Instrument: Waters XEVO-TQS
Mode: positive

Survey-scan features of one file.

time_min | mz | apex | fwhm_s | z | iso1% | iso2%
3.86 | 116.437 | 3.7e6 | 57 | - | - | -
3.86 | 158.233 | 3.1e6 | 24 | - | - | -
3.86 | 173.914 | 3.0e6 | 37 | - | - | -
3.86 | 202.844 | 2.9e6 | 22 | - | - | -
3.89 | 322.598 | 4.9e6 | 114 | - | - | -
3.89 | 149.848 | 4.1e6 | 33 | - | - | -
3.89 | 198.108 | 3.7e6 | 51 | - | - | -
3.89 | 87.699 | 3.6e6 | 20 | - | - | -
3.89 | 159.257 | 3.6e6 | 20 | - | - | -
3.89 | 194.140 | 3.6e6 | 141 | - | - | -
3.89 | 149.912 | 3.5e6 | 14 | - | - | -
3.89 | 131.094 | 3.5e6 | 14 | - | - | -
3.89 | 116.501 | 3.4e6 | 10 | - | - | -
3.89 | 179.098 | 3.3e6 | 16 | - | - | -
3.89 | 130.646 | 3.1e6 | 33 | - | - | -
3.93 | 322.726 | 4.1e6 | 98 | - | - | -
3.93 | 164.313 | 3.7e6 | 53 | - | - | -
3.93 | 99.156 | 3.3e6 | 24 | - | - | -
3.93 | 99.860 | 2.8e6 | 24 | - | - | -
3.96 | 323.110 | 3.8e6 | 67 | - | - | -
3.96 | 162.265 | 3.6e6 | 29 | - | - | -
3.96 | 98.580 | 3.4e6 | 14 | - | - | -
3.96 | 210.141 | 3.1e6 | 16 | - | - | -
3.96 | 158.169 | 3.1e6 | 31 | - | - | -
3.96 | 292.899 | 2.8e6 | 16 | - | - | -
3.99 | 193.307 | 3.7e6 | 153 | - | - | -
3.99 | 193.628 | 3.6e6 | 18 | - | - | -
3.99 | 130.966 | 3.4e6 | 39 | - | - | -
3.99 | 190.427 | 3.2e6 | 22 | - | - | -
3.99 | 198.748 | 3.0e6 | 12 | - | - | -
3.99 | 263.713 | 2.9e6 | 14 | - | - | -
3.99 | 202.588 | 2.9e6 | 20 | - | - | -
3.99 | 174.234 | 2.9e6 | 14 | - | - | -
4.03 | 98.964 | 3.8e6 | 43 | - | - | -
4.03 | 130.582 | 3.4e6 | 20 | - | - | -
4.03 | 133.847 | 3.1e6 | 12 | - | - | -
4.03 | 263.969 | 3.1e6 | 20 | - | - | -
4.03 | 149.976 | 3.0e6 | 14 | - | - | -
4.03 | 202.780 | 2.9e6 | 29 | - | - | -
4.06 | 198.876 | 3.9e6 | 22 | - | - | -
4.06 | 162.329 | 3.2e6 | 14 | - | - | -
4.06 | 101.524 | 3.1e6 | 24 | - | - | -
4.06 | 194.972 | 3.0e6 | 14 | - | - | -
4.10 | 174.042 | 3.6e6 | 75 | - | - | -
4.10 | 99.988 | 3.1e6 | 14 | - | - | -
4.16 | 130.518 | 3.5e6 | 22 | - | - | -
4.16 | 130.646 | 3.4e6 | 20 | - | - | -
4.16 | 216.285 | 3.0e6 | 18 | - | - | -
4.20 | 193.884 | 4.6e6 | 190 | - | - | -
4.20 | 158.361 | 3.7e6 | 22 | - | - | -
4.20 | 158.105 | 3.6e6 | 29 | - | - | -
4.20 | 193.755 | 3.2e6 | 20 | - | - | -
4.23 | 136.087 | 1.7e7 | 10 | - | - | -
4.23 | 135.767 | 1.5e7 | 10 | - | - | -
4.23 | 135.959 | 1.5e7 | 10 | - | - | -
4.23 | 268.578 | 1.2e7 | 10 | - | - | -
4.23 | 268.898 | 1.2e7 | 8 | - | - | -
4.23 | 136.023 | 1.2e7 | 12 | - | - | -
4.23 | 135.831 | 1.1e7 | 12 | - | - | -
4.23 | 268.962 | 1.1e7 | 10 | - | - | -
4.23 | 269.218 | 1.1e7 | 10 | - | - | -
4.23 | 268.833 | 1.0e7 | 12 | - | - | -
4.23 | 269.666 | 7.3e6 | 10 | - | - | -
4.23 | 269.922 | 7.2e6 | 10 | - | - | -
4.23 | 269.474 | 6.4e6 | 12 | - | - | -
4.23 | 269.794 | 5.4e6 | 14 | - | - | -
4.23 | 157.593 | 4.2e6 | 35 | - | - | -
4.23 | 130.838 | 3.8e6 | 108 | - | - | -
4.23 | 322.662 | 3.6e6 | 8 | - | - | -
4.23 | 112.021 | 2.9e6 | 18 | - | - | -
4.23 | 198.940 | 2.9e6 | 27 | - | - | -
4.27 | 267.937 | 8.7e7 | 10 | - | - | -
4.27 | 267.809 | 8.1e7 | 10 | - | - | -
4.27 | 267.745 | 8.0e7 | 10 | - | - | -
4.27 | 267.553 | 8.0e7 | 10 | - | - | -
4.27 | 268.001 | 8.0e7 | 10 | - | - | -
4.27 | 268.129 | 7.9e7 | 10 | - | - | -
4.27 | 267.681 | 7.8e7 | 10 | - | - | -
4.27 | 267.873 | 7.7e7 | 12 | - | - | -
4.27 | 267.617 | 7.7e7 | 10 | - | - | -
4.27 | 268.065 | 7.4e7 | 10 | - | - | -
4.27 | 268.193 | 7.1e7 | 10 | - | - | -
4.27 | 267.489 | 6.9e7 | 10 | - | - | -
4.27 | 267.425 | 6.0e7 | 10 | - | - | -
4.27 | 268.257 | 5.5e7 | 10 | - | - | -
4.27 | 268.321 | 4.9e7 | 10 | - | - | -
4.27 | 268.385 | 3.0e7 | 10 | - | - | -
4.27 | 267.361 | 2.1e7 | 8 | - | - | -
4.27 | 268.449 | 1.9e7 | 10 | - | - | -
4.27 | 135.895 | 1.5e7 | 10 | - | - | -
4.27 | 135.511 | 1.4e7 | 10 | - | - | -
4.27 | 135.703 | 1.3e7 | 10 | - | - | -
4.27 | 135.639 | 1.2e7 | 12 | - | - | -
4.27 | 268.770 | 1.2e7 | 10 | - | - | -
4.27 | 269.154 | 1.2e7 | 8 | - | - | -
4.27 | 268.641 | 1.2e7 | 10 | - | - | -
4.27 | 269.090 | 1.2e7 | 10 | - | - | -
4.27 | 268.513 | 1.1e7 | 12 | - | - | -
4.27 | 269.026 | 1.1e7 | 10 | - | - | -
4.27 | 268.706 | 1.1e7 | 14 | - | - | -
4.27 | 136.151 | 1.0e7 | 12 | - | - | -
4.27 | 135.575 | 1.0e7 | 12 | - | - | -
4.27 | 269.282 | 9.1e6 | 10 | - | - | -
4.27 | 135.447 | 9.1e6 | 12 | - | - | -
4.27 | 270.050 | 8.9e6 | 8 | - | - | -
4.27 | 269.858 | 8.3e6 | 8 | - | - | -
4.27 | 269.346 | 6.6e6 | 12 | - | - | -
4.27 | 269.986 | 6.3e6 | 8 | - | - | -
4.27 | 269.410 | 6.1e6 | 10 | - | - | -
4.27 | 270.114 | 6.0e6 | 8 | - | - | -
4.27 | 269.602 | 5.7e6 | 12 | - | - | -
4.27 | 269.730 | 5.5e6 | 18 | - | - | -
4.27 | 269.538 | 5.0e6 | 14 | - | - | -
4.27 | 135.383 | 4.1e6 | 14 | - | - | -
4.27 | 270.178 | 3.9e6 | 10 | - | - | -
4.27 | 193.820 | 3.8e6 | 24 | - | - | -
4.30 | 322.470 | 2.9e6 | 49 | - | - | -
4.33 | 193.948 | 4.4e6 | 196 | - | - | -
4.33 | 197.532 | 3.9e6 | 49 | - | - | -
4.33 | 117.205 | 3.9e6 | 55 | - | - | -
4.40 | 264.161 | 4.3e6 | 20 | - | - | -
4.40 | 131.030 | 4.2e6 | 69 | - | - | -
4.40 | 60.433 | 3.8e6 | 143 | - | - | -
4.40 | 263.585 | 3.8e6 | 16 | - | - | -
4.44 | 195.036 | 3.7e6 | 35 | - | - | -
4.44 | 133.783 | 3.2e6 | 27 | - | - | -
4.44 | 216.285 | 3.1e6 | 29 | - | - | -
4.47 | 94.548 | 4.3e6 | 349 | - | - | -
4.47 | 101.652 | 3.7e6 | 214 | - | - | -
4.47 | 160.409 | 3.6e6 | 12 | - | - | -
4.47 | 173.658 | 3.2e6 | 24 | - | - | -
4.47 | 98.836 | 3.1e6 | 37 | - | - | -
4.47 | 162.265 | 3.1e6 | 47 | - | - | -
4.47 | 202.844 | 3.0e6 | 24 | - | - | -
4.50 | 162.137 | 5.7e6 | 245 | - | - | -
4.50 | 194.076 | 3.9e6 | 118 | - | - | -
4.50 | 323.110 | 3.9e6 | 24 | - | - | -
4.50 | 178.970 | 3.8e6 | 75 | - | - | -
4.54 | 198.620 | 3.4e6 | 27 | - | - | -
4.54 | 87.827 | 3.2e6 | 22 | - | - | -
4.54 | 99.092 | 2.9e6 | 20 | - | - | -
4.57 | 130.518 | 3.3e6 | 18 | - | - | -
4.57 | 98.708 | 3.2e6 | 14 | - | - | -
4.61 | 198.044 | 4.7e6 | 190 | - | - | -
4.61 | 87.891 | 3.6e6 | 24 | - | - | -
4.61 | 198.812 | 3.4e6 | 22 | - | - | -
4.61 | 58.449 | 3.4e6 | 41 | - | - | -
4.61 | 94.484 | 3.2e6 | 49 | - | - | -
4.61 | 112.085 | 3.2e6 | 31 | - | - | -
4.61 | 178.650 | 3.0e6 | 16 | - | - | -
4.61 | 216.861 | 2.9e6 | 20 | - | - | -
4.64 | 275.106 | 4.6e6 | 100 | - | - | -
4.64 | 173.850 | 3.0e6 | 12 | - | - | -
4.67 | 158.169 | 3.7e6 | 43 | - | - | -
4.67 | 215.389 | 3.6e6 | 88 | - | - | -
4.67 | 87.955 | 3.3e6 | 20 | - | - | -
4.67 | 111.829 | 2.9e6 | 16 | - | - | -
4.71 | 193.691 | 4.0e6 | 31 | - | - | -
4.71 | 158.425 | 3.5e6 | 27 | - | - | -
4.71 | 193.628 | 3.4e6 | 24 | - | - | -
4.71 | 193.564 | 3.4e6 | 29 | - | - | -
4.74 | 157.529 | 4.9e6 | 126 | - | - | -
4.74 | 111.765 | 4.2e6 | 49 | - | - | -
4.74 | 195.100 | 3.7e6 | 20 | - | - | -
4.78 | 190.491 | 3.9e6 | 65 | - | - | -
4.78 | 194.908 | 3.6e6 | 22 | - | - | -
4.78 | 131.094 | 3.1e6 | 65 | - | - | -
4.81 | 130.966 | 3.4e6 | 47 | - | - | -
4.81 | 323.238 | 3.0e6 | 14 | - | - | -
4.84 | 263.969 | 4.5e6 | 27 | - | - | -
4.84 | 323.174 | 3.6e6 | 61 | - | - | -
4.84 | 193.820 | 3.2e6 | 37 | - | - | -
4.88 | 263.521 | 4.0e6 | 14 | - | - | -
4.88 | 98.964 | 3.9e6 | 102 | - | - | -
4.88 | 198.172 | 3.8e6 | 61 | - | - | -
4.88 | 130.582 | 3.0e6 | 35 | - | - | -
4.91 | 263.649 | 3.8e6 | 14 | - | - | -
4.91 | 264.609 | 2.8e6 | 14 | - | - | -
4.95 | 263.777 | 5.5e6 | 108 | - | - | -
4.95 | 197.980 | 4.9e6 | 145 | - | - | -
4.95 | 263.713 | 4.3e6 | 35 | - | - | -
4.95 | 264.097 | 4.1e6 | 31 | - | - | -
4.95 | 111.957 | 4.1e6 | 186 | - | - | -
4.95 | 263.841 | 3.9e6 | 22 | - | - | -
4.95 | 264.161 | 3.5e6 | 29 | - | - | -
4.95 | 322.534 | 3.4e6 | 41 | - | - | -
4.95 | 198.876 | 3.0e6 | 49 | - | - | -
4.98 | 157.465 | 4.4e6 | 131 | - | - | -
4.98 | 133.783 | 3.8e6 | 18 | - | - | -
4.98 | 149.656 | 3.5e6 | 20 | - | - | -
5.01 | 322.470 | 4.2e6 | 29 | - | - | -
5.01 | 215.389 | 4.2e6 | 90 | - | - | -
5.01 | 178.650 | 4.1e6 | 10 | - | - | -
5.01 | 87.955 | 3.7e6 | 16 | - | - | -
5.01 | 111.701 | 3.3e6 | 24 | - | - | -
5.05 | 149.784 | 3.0e6 | 29 | - | - | -
5.05 | 278.946 | 2.9e6 | 12 | - | - | -
5.08 | 102.228 | 3.8e6 | 22 | - | - | -
5.08 | 112.085 | 3.4e6 | 10 | - | - | -
5.11 | 178.778 | 3.5e6 | 31 | - | - | -
